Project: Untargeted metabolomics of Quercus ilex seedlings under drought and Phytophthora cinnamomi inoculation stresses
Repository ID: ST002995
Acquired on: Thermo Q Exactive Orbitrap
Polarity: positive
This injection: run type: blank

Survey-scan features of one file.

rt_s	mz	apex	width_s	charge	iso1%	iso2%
654	573.1463	5.2e5	3	-	-	-
654	568.1910	4.8e5	2	-	-	-
654	363.2865	2.3e5	5	-	-	-
654	301.1229	2.1e5	3	-	-	-
654	307.2242	2.1e5	10	-	-	-
655	367.2813	9.3e5	3	-	-	-
655	354.2483	2.0e5	4	-	-	-
655	331.2085	3.4e5	8	-	-	-
655	383.3126	2.3e5	1	-	-	-
656	150.9686	2.6e5	9	-	-	-
656	377.2113	4.3e5	6	-	-	-
656	281.1722	2.9e5	28	-	-	-
656	201.0367	2.6e5	14	-	-	-
656	281.2084	2.5e5	6	-	-	-
656	136.0040	2.3e5	4	-	-	-
656	365.2657	5.7e5	6	-	-	-
656	467.2968	3.0e5	2	-	-	-
656	406.3283	2.8e5	2	-	-	-
656	71.9880	2.1e5	4	-	-	-
656	130.9649	4.4e5	6	-	-	-
656	283.2629	2.9e5	3	-	-	-
656	702.8623	2.4e5	6	-	-	-
656	91.9798	2.3e5	6	-	-	-
656	272.1852	2.3e5	3	-	-	-
656	231.0836	2.2e5	7	-	-	-
657	305.2447	1.6e6	2	-	-	-
657	116.9900	1.1e6	16	-	-	-
657	133.0395	3.3e5	3	-	-	-
657	301.1590	3.0e5	29	-	-	-
657	349.2706	2.8e5	5	-	-	-
657	116.9819	1.1e6	9	-	-	-
657	520.5811	3.8e5	3	-	-	-
657	201.1017	2.8e5	2	-	-	-
657	170.9573	2.4e5	7	-	-	-
657	356.8578	2.3e5	4	-	-	-
658	408.3077	5.8e5	2	-	-	-
658	130.9649	3.9e5	6	-	-	-
658	146.9118	2.8e5	38	-	-	-
658	141.0908	2.3e5	3	-	-	-
658	243.1201	2.0e5	2	-	-	-
658	172.0941	2.0e5	3	-	-	-
658	447.2561	4.6e5	5	-	-	-
658	411.3074	3.7e5	2	-	-	-
658	379.3177	3.2e5	3	-	-	-
658	186.0451	2.7e5	25	-	-	-
658	210.0064	2.5e5	5	-	-	-
658	285.1670	2.5e5	11	-	-	-
658	207.0988	2.4e5	5	-	-	-
658	508.5808	1.5e6	3	1	34	-
658	367.2813	9.8e5	3	-	-	-
658	371.1621	3.6e5	4	-	-	-
658	455.3336	3.4e5	2	-	-	-
658	339.2868	2.8e5	2	-	-	-
658	481.3134	2.6e5	1	-	-	-
658	104.1067	2.4e5	11	-	-	-
658	269.1721	2.2e5	8	-	-	-
659	130.0554	2.4e5	3	-	-	-
659	116.9925	2.3e5	2	-	-	-
659	236.9066	2.3e5	13	-	-	-
659	328.1588	2.2e5	4	-	-	-
659	238.9069	2.1e5	3	-	-	-
659	200.9735	1.9e5	3	-	-	-
659	315.2290	6.8e5	3	-	-	-
659	707.1679	5.4e5	1	-	-	-
659	702.2129	3.8e5	2	-	-	-
659	244.9099	3.0e5	7	-	-	-
659	223.1664	2.8e5	13	-	-	-
659	312.8881	2.7e5	3	-	-	-
659	349.1826	2.3e5	3	-	-	-
659	212.1003	2.3e5	8	-	-	-
659	306.2763	1.1e6	2	-	-	-
659	284.2943	9.3e5	2	-	-	-
659	176.9223	7.9e5	128	-	-	-
659	262.9157	2.6e5	27	-	-	-
659	109.0625	2.4e5	2	-	-	-
659	690.8284	2.3e5	6	-	-	-
659	167.9878	2.2e5	2	-	-	-
660	409.2553	4.7e5	2	-	-	-
660	225.9994	2.6e5	7	-	-	-
660	402.9017	2.4e5	5	-	-	-
660	221.9376	2.4e5	6	-	-	-
660	193.0704	2.4e5	1	-	-	-
660	321.2395	2.2e5	5	-	-	-
660	245.0780	1.9e5	4	-	-	-
660	131.9952	1.9e5	4	-	-	-
660	640.5867	4.1e5	2	-	-	-
660	101.0990	3.5e5	4	-	-	-
660	128.1431	2.2e5	3	-	-	-
660	129.9593	2.2e5	6	-	-	-
661	332.2705	1.1e6	2	2	40	-
661	663.5421	5.9e5	2	-	-	-
661	71.9499	4.8e5	2	-	-	-
661	71.9511	4.6e5	2	-	-	-
661	723.6002	3.1e5	2	-	-	-
661	497.3958	2.2e5	5	-	-	-
661	341.1996	1.4e6	2	-	-	-
661	295.1943	7.7e5	2	-	-	-
661	569.4018	6.8e5	2	-	-	-
661	431.1687	4.8e5	2	-	-	-
661	87.0829	4.5e5	7	-	-	-
